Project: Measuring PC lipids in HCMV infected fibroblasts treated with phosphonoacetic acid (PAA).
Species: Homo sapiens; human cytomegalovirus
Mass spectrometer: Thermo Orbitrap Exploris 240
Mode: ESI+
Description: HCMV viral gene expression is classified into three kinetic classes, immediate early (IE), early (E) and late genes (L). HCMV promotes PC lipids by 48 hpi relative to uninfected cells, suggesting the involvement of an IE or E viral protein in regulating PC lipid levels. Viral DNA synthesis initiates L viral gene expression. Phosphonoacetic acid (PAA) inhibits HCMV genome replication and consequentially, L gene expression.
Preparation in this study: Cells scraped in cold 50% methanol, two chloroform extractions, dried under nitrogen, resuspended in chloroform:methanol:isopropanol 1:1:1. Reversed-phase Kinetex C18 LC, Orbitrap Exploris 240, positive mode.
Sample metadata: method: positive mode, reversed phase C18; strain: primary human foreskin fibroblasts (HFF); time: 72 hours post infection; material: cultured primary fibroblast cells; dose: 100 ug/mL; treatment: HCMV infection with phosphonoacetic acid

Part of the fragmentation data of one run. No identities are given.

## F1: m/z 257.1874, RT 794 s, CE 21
Mz <- c(86.993, 102.091, 104.965, 120.140, 175.129, 194.010, 195.013, 223.174, 257.187)
intensity <- c(1, 1, 1, 1, 1, 1, 3, 1, 100)

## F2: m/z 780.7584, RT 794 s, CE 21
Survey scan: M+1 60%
Mz <- c(94.045, 102.128, 118.123, 184.814, 188.964, 392.478, 427.333, 465.757)
intensity <- c(32, 35, 100, 37, 39, 30, 36, 37)

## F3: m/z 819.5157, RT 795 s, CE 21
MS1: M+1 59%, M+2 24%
Mz <- c(89.116, 89.377, 89.825, 145.205, 145.878, 156.175, 179.442)
intensity <- c(62, 70, 65, 70, 65, 100, 65)

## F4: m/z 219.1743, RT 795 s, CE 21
Mz <- c(52.917, 219.174)
intensity <- c(2, 100)

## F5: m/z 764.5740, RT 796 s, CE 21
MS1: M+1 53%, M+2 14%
Mz <- c(102.128, 764.574)
intensity <- c(100, 41)

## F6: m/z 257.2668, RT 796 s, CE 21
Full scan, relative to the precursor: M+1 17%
Mz <- c(71.007, 103.861, 119.959, 121.000, 129.910, 139.847, 174.869, 195.012, 196.005, 257.267)
intensity <- c(1, 1, 1, 1, 1, 1, 1, 2, 1, 100)

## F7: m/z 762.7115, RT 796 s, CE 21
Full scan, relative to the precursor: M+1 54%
Mz <- c(153.803, 155.110, 157.962, 235.261, 369.351, 568.930)
intensity <- c(8, 8, 9, 8, 100, 9)

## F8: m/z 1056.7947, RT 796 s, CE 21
Mz <- c(203.085, 221.085, 231.086, 299.062, 334.387, 355.070, 356.070, 359.030, 381.313, 408.414, 429.089, 548.257, 607.111, 639.943, 862.097, 1005.079, 1027.526, 1056.798)
intensity <- c(58, 13, 10, 22, 9, 26, 16, 11, 10, 10, 19, 10, 9, 10, 11, 9, 10, 100)

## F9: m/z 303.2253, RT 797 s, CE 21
Mz <- c(102.128, 117.155, 177.789, 199.137, 216.749, 223.873)
intensity <- c(100, 10, 8, 8, 10, 9)

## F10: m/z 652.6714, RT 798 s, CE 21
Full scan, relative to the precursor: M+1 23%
Mz <- c(75.901, 88.112, 250.001, 302.160, 303.921, 351.822, 360.027, 497.385, 565.564, 652.674)
intensity <- c(5, 100, 5, 6, 5, 6, 5, 6, 6, 31)

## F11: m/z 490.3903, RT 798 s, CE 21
Mz <- c(98.126, 100.112, 193.934, 213.177, 228.160, 281.853, 362.664, 369.723)
intensity <- c(18, 100, 13, 15, 14, 14, 15, 16)

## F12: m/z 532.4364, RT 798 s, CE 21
Mz <- c(142.123, 162.851, 232.979, 243.084, 261.775, 428.964, 463.080)
intensity <- c(100, 34, 40, 40, 34, 36, 35)
